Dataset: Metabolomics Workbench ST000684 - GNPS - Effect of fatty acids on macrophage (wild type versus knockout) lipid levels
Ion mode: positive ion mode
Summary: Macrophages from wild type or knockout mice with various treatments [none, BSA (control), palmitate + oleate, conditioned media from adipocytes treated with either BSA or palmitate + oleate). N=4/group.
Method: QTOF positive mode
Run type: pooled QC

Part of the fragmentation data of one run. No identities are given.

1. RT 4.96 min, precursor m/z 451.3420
59.0625 100
60.0664 33
60.0823 12
88.1134 11
137.1325 14
149.0182 24
173.0741 12
401.3857 18
410.3751 43
416.3665 93
419.3468 19
433.3945 25
433.4180 13
434.3417 70

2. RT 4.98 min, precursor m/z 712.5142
59.0653 7
88.1140 9
101.1088 2
184.0668 3
639.3776 3
695.4380 15
712.5121 100

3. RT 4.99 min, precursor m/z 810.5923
184.0736 25
750.4805 4
752.5234 74
792.5909 65
810.5939 100

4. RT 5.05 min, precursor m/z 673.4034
184.0690 23
283.2325 86
358.2457 22
363.1780 22
484.3638 100
521.4005 52
522.3662 39
522.4114 13
615.1903 85
638.4799 86
656.4423 65
656.4973 65

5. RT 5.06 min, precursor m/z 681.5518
468.4753 3
474.4697 2
492.4777 1
498.4874 16
509.1828 1
565.2589 1
621.3135 7
622.4782 31
681.5540 100

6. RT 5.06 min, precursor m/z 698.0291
514.4602 35
515.4642 50
638.4517 44
639.4565 100
698.0348 4

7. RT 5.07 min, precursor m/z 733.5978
184.0723 26
675.5444 100
733.5915 24

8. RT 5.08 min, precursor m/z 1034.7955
413.2667 6
514.4614 9
638.4455 15
639.4788 5
643.3232 4
644.2963 18
697.5243 100
698.5281 11
698.5563 5
1017.6218 4
1034.7928 36

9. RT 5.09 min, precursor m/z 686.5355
149.0231 32
167.0317 7
184.0723 8
205.0844 9
261.1516 4
279.1584 34
391.2852 100
638.4539 7
645.2942 4
675.5431 16

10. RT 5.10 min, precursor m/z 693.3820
59.0627 6
88.1120 16
184.0697 10
301.1372 28
302.1447 17
303.1445 20
413.2652 44
414.2707 100
415.2701 75
620.2799 4
634.4897 6

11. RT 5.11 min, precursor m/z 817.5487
163.1112 6
219.1735 12
364.1857 2
470.2289 6
526.2914 4
576.2730 14
632.3356 25
688.3961 57
744.4590 17
800.5278 6
817.5519 100

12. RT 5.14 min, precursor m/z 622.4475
119.0850 30
223.0532 9
279.1163 6
327.0800 8
399.3261 8
437.1367 10
454.1243 10
493.1856 28
509.1777 14
510.1886 37
549.2527 24
566.2526 28
605.3177 100
605.4228 99

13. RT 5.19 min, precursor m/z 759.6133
184.0725 24
701.5616 100
759.6140 17

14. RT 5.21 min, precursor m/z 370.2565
86.0940 4
118.9224 7
162.9460 34
184.0706 3
222.0107 4
222.0235 5
262.2506 14
263.2564 4
353.2624 3
353.3281 4
353.3487 5
361.2526 26
361.7543 11
370.2594 100

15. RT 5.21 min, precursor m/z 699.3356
59.0611 33
184.0714 100
301.1406 30
364.1877 22
369.3504 22
420.2381 24
421.2398 48
515.4620 26
579.5403 28
639.1205 29
664.5147 45
681.4783 45
682.3997 45
682.4929 45

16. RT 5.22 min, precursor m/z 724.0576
540.4769 23
541.4790 59
664.4692 36
665.4741 100

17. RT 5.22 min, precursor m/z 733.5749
184.0725 61
414.3116 27
455.3150 35
465.3475 18
541.4665 10
616.1708 31
616.2005 19
665.4811 11
675.5455 62
698.5670 33
707.5723 9
716.5331 19
724.5338 12
733.5811 100

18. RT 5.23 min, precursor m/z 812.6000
184.0722 14
754.5345 100
794.5786 9
794.6066 5
794.6400 3
812.5974 44

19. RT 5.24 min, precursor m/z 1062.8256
184.0721 14
540.4757 15
664.4383 4
664.4648 15
664.4901 6
701.5640 100
702.5596 14
723.5389 100
724.5369 27
725.5657 10
1003.4442 10
1062.8300 44

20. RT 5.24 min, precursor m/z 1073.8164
540.4781 8
664.4699 16
665.4638 3
723.5438 100
724.5469 19
1073.8192 44

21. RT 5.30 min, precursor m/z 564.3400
59.0601 2
203.1449 3
219.1736 46
260.1653 24
286.1775 2
346.1762 43
399.3283 2
529.3845 3
529.3983 5
546.5189 3
547.3259 2
547.3754 2
547.3953 3
564.3466 100

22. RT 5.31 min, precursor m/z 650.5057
59.0636 4
163.1109 2
164.1124 2
205.0819 1
372.3273 2
567.2316 3
592.4665 3
597.5127 1
597.5403 1
615.4947 13
633.3415 6
633.4354 5
633.4917 3
650.5081 100

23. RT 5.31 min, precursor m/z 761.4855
163.1069 3
184.0740 5
203.1419 3
219.1733 77
526.2885 5
576.2725 5
632.3355 32
688.3975 27
688.4254 9
703.5655 15
723.5284 4
744.4315 7
744.4695 16
761.4923 100

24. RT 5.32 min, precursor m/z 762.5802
179.1084 4
184.0727 25
219.1743 33
220.1757 18
617.4368 4
633.3376 15
689.3973 15
699.5607 4
704.5229 100
745.4165 4
745.4506 10

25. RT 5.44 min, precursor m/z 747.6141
184.0715 37
301.1406 35
469.3629 23
689.5597 100
729.5854 4

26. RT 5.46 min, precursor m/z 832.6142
184.0716 20
563.3599 4
649.5409 4
687.4880 4
691.5005 5
730.5247 5
730.5674 4
731.5098 4
731.5509 12
732.5458 4
750.5533 4
772.5386 5
773.5004 6
774.5687 100

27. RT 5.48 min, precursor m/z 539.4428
59.0624 25
88.1116 6
182.1128 2
191.1078 8
252.1218 9
294.0767 3
452.4062 2
504.3987 2
521.4841 2
521.5050 3
522.3805 3
522.4105 20
522.4407 14
539.4480 100

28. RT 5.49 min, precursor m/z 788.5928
184.0723 13
730.5400 100
788.5923 22

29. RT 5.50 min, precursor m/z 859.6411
413.2669 100
469.3250 10
469.3621 18
599.5063 7
676.5181 3
731.5576 4
777.5148 8
799.5159 6
800.5153 4
859.6351 56

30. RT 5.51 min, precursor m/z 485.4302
59.0629 27
101.0750 1
436.3940 4
441.3615 4
450.4277 1
450.4504 6
452.3574 3
467.3500 4
467.3755 3
468.4104 12
468.4535 10
485.4337 100

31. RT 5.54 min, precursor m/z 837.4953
165.0908 2
184.0728 2
430.3845 2
569.4715 3
693.4543 7
752.5245 36
777.4496 3
777.4905 1
779.5117 3
779.5417 3
802.5292 2
819.6096 6
819.6437 2
837.5000 100

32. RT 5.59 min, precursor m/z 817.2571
59.0631 4
179.1056 12
184.0728 23
219.1742 31
688.3948 9
730.5436 22
744.4601 6
757.5630 6
758.5621 27
759.5643 100
778.5374 7
779.5414 7
800.5171 25
817.2610 66

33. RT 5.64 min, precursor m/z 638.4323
88.1128 4
223.0517 3
279.1170 3
335.1774 4
453.1237 5
509.1839 20
565.2451 15
621.3117 100
638.4382 20

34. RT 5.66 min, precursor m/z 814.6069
184.0721 13
631.4721 3
755.4634 3
756.5557 100
814.6019 21

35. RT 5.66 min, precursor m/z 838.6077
184.0723 12
780.5571 100
838.6116 21

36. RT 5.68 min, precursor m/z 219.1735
98.9757 11
119.0865 3
133.1022 3
135.1178 1
145.0992 1
147.1190 2
158.9973 2
159.0319 4
161.0986 1
161.1318 2
173.0973 1
187.1111 1
203.1432 23
219.1736 100

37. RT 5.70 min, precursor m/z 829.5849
184.0716 68
219.1733 9
552.4955 14
552.5202 6
645.4863 11
646.4914 87
756.5276 11
756.5591 8
756.5754 7
757.5601 11
770.4869 100
811.6038 13
812.4807 6
812.5753 13

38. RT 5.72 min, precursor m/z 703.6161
86.0969 5
124.9992 11
184.0719 100
184.8559 8
184.9610 6
185.0649 6
185.1668 5
685.5648 24
701.3322 9

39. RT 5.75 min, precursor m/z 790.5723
184.0720 20
601.5075 2
601.5294 2
607.4731 3
703.5753 45
731.4727 1
756.5582 1
757.5665 2
781.5637 4
782.5672 3
790.5672 100

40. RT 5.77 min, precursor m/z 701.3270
184.0730 100
518.5005 5
683.5537 8
684.5356 3

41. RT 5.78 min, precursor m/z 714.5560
184.0721 36
542.4940 19
543.4954 3
573.4891 43
666.4821 37
667.4930 6
703.5714 100
704.5794 21

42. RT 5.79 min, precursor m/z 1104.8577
184.0716 14
542.4904 5
666.4814 9
703.5749 100
704.5783 9
725.5541 76
726.5444 4
726.5695 7
727.5638 3
782.5767 7
804.5492 7
804.5793 4

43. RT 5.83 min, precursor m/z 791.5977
184.0723 31
608.4731 6
704.5769 4
732.4706 6
778.5340 5
782.5691 97
783.5743 100
784.5824 14

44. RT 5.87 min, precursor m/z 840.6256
184.0723 12
782.5702 100
840.6234 19

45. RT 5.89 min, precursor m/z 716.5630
184.0722 19
252.2659 1
264.2681 10
506.4915 4
518.4943 13
520.5067 2
536.5051 14
554.5096 2
575.4986 3
575.5237 1
698.5590 40
716.5632 100

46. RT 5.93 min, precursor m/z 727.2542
184.0726 4
449.3563 3
522.5336 3
543.4996 4
544.5030 47
586.5002 7
667.4691 3
667.4960 5
668.5032 100
709.5601 4

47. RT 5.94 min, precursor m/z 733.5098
124.9993 6
184.0722 100
185.0754 39
731.2177 7

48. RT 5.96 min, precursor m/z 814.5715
184.0727 12
631.5170 2
673.5220 4
754.5335 1
756.5533 28
796.6192 1
806.5688 2
814.5769 100

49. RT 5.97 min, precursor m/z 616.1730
213.1066 1
367.1846 3
367.1988 1
369.3677 1
453.3749 1
478.3177 1
478.3454 2
498.1341 2
557.1627 16
581.4169 2
581.4969 1
581.5224 1
599.5269 2
616.1774 100

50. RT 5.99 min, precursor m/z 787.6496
184.0735 39
185.0762 4
186.0779 3
397.1901 4
603.5165 5
604.4721 6
646.5157 5
727.5681 13
727.6082 4
728.4460 10
728.4838 39
729.5965 100
729.6436 10
787.6543 19

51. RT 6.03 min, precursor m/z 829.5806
146.9813 3
624.5065 9
645.4815 15
646.4896 83
769.4803 8
770.4831 100
771.5727 12

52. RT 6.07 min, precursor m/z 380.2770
60.0832 3
102.1283 100
149.0229 4
195.1226 5
251.0469 11
363.3120 5
380.2801 22

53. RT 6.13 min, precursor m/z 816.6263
184.0722 13
758.5701 100
816.6146 23

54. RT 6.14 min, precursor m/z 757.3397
124.9938 3
184.0728 100
185.0782 14
186.0740 6
496.3357 4
755.1968 4

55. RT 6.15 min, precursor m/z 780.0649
146.9801 7
184.0719 28
575.5062 16
597.4849 75
721.4774 100
758.5693 43
759.5727 74
760.5765 41

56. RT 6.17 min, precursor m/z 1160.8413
184.0720 14
597.4872 4
721.4630 4
721.4827 5
758.5714 81
759.5766 43
780.5529 100
781.5536 70
782.5690 78
783.5783 29
784.5901 4
804.5560 64
805.5527 28
1160.8488 61

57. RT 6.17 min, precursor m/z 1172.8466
184.0737 16
758.5397 14
758.5717 55
759.5641 16
780.5533 100
781.5529 26
782.5758 57
783.5739 13
804.5446 57
805.5416 33
808.5889 15
830.5475 16
830.5851 28
1172.8438 35

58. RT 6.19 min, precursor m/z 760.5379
86.0978 3
125.0000 8
184.0726 100
185.0755 58
186.0775 35
758.1478 12

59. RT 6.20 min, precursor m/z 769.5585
184.0732 33
575.4987 4
597.4839 13
721.4756 16
758.5687 100
759.5728 24

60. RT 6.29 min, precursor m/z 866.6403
184.0718 11
808.5842 100
866.6323 21

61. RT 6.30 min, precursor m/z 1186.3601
184.0733 16
746.5522 16
758.5606 20
780.5295 14
780.5642 22
782.5630 17
784.5820 83
785.5839 25
806.5647 100
807.5703 33
808.5739 43
809.6006 16
830.5623 17
1186.3490 90

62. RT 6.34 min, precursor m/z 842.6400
184.0732 12
784.5865 100
842.6379 22

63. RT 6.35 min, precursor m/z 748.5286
184.0728 5
185.0756 1
201.1629 1
292.3000 1
359.2583 17
361.2734 3
385.2755 1
388.2632 3
390.2768 12
464.3105 1
482.2693 2
607.5071 10
730.5189 1
748.5384 100

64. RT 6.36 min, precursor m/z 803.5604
184.0734 4
478.3273 10
479.3211 2
502.3310 4
504.3510 4
528.3441 9
601.5310 5
618.5562 2
675.4352 4
675.9341 3
782.5352 2
784.5890 5
785.5933 2
803.5593 100

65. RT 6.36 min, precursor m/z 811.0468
184.0732 100
185.0761 21
186.0777 8

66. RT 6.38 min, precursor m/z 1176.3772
184.0736 5
784.5797 100
785.5901 29

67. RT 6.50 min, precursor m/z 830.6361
184.0727 13
771.4924 4
772.5871 100

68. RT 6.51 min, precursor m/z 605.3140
117.0098 5
347.1735 2
403.2402 2
575.3026 39
603.3889 2
605.3167 100

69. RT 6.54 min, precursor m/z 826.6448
184.0734 14
768.5897 100
826.6451 42

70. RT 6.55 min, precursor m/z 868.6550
184.0725 11
810.6024 100
868.6528 23

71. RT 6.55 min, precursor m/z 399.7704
124.9966 6
295.1901 16
321.2096 100
322.2068 13
399.7744 20

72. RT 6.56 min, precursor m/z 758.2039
184.0728 100
185.0762 20
740.6111 6
756.2028 3

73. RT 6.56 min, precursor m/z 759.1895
184.0729 100
185.0759 26
186.0780 7
741.6154 4

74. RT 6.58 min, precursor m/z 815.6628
184.0727 100
185.0731 4
186.0771 4
629.5406 3
630.5518 31
633.5212 11
756.5168 13
757.5110 31
757.6223 38
759.5618 4
759.5926 6
797.6472 11

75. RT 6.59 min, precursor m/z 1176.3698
184.0734 9
760.5855 45
761.5838 11
762.5839 5
782.5689 39
782.5981 6
783.5611 8
783.5870 10
796.5693 5
810.5911 10
810.6161 11
832.5839 26
833.5887 6
1176.3636 100

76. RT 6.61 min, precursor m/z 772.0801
184.0726 100
185.0759 18
186.0763 6
599.4999 4
600.5062 4
723.4981 6
724.4940 6
760.5793 44
761.5892 45
762.5954 7
772.0762 8

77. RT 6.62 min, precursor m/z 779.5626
184.0715 25
478.3296 36
479.3352 6
504.3427 48
505.3456 7
577.5197 16
578.5264 5
596.5377 68
610.5225 6
651.4340 12
651.9349 10
720.5300 100
739.4684 5
760.5809 8

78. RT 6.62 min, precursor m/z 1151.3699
184.0709 8
599.5061 5
723.4882 5
760.5853 85
761.5867 26
782.5618 100
783.5668 25
1151.3699 26

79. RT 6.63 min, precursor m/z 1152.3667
184.0705 12
599.4970 5
723.4622 7
723.4894 6
724.4897 12
724.5351 4
760.5878 99
761.5871 100
762.5991 34
782.5718 96
783.5674 82
784.5753 34
834.6093 5
1152.3649 85

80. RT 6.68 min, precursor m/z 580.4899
261.2218 7
283.2348 5
285.2405 12
301.1406 8
302.1463 5
335.2462 4
335.2612 7
337.2751 8
339.2829 5
545.4570 100
563.4509 6
563.4778 11
563.5095 5
580.4849 13

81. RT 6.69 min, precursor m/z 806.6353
184.0725 70
748.5784 4
786.6005 100

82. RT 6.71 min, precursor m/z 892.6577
184.0717 21
506.3567 5
526.3280 3
810.5955 54
834.6039 100
836.6133 10
874.6441 4
874.6797 13

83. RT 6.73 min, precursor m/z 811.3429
86.0975 3
124.9998 8
184.0723 100
185.0750 40
524.3704 3
525.3736 5
809.0148 17

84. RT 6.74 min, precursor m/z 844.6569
184.0735 12
786.6019 100
787.6070 3
844.6523 22

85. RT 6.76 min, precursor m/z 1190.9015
184.0728 7
749.5020 4
786.5989 100
787.6062 33
788.6183 6
808.5787 83
809.5847 53
810.5994 29
1190.8879 31

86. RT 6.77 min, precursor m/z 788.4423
125.0002 7
184.0729 100
185.0755 55
186.0773 33
525.3743 4
526.3769 3
786.0909 15

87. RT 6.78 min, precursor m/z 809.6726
124.9995 3
184.0732 100
626.5206 9
750.5141 11
786.6030 6
791.6452 4

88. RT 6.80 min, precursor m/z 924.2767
184.0703 4
223.0618 5
281.0495 7
341.0154 10
355.0671 23
371.1030 26
429.0890 22
445.1215 17
786.6105 5
810.5891 4
836.6139 7
837.6241 41
889.2258 9
924.2779 100

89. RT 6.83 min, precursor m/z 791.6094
184.0727 7
185.0759 3
186.0776 4
606.5564 17
651.5356 65
774.6025 5
786.6038 5
791.6141 100

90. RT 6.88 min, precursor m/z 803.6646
184.0730 23
413.2669 3
744.5874 5
745.5953 62
803.6594 100

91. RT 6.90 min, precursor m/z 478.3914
88.0747 3
88.1124 90
478.3961 100
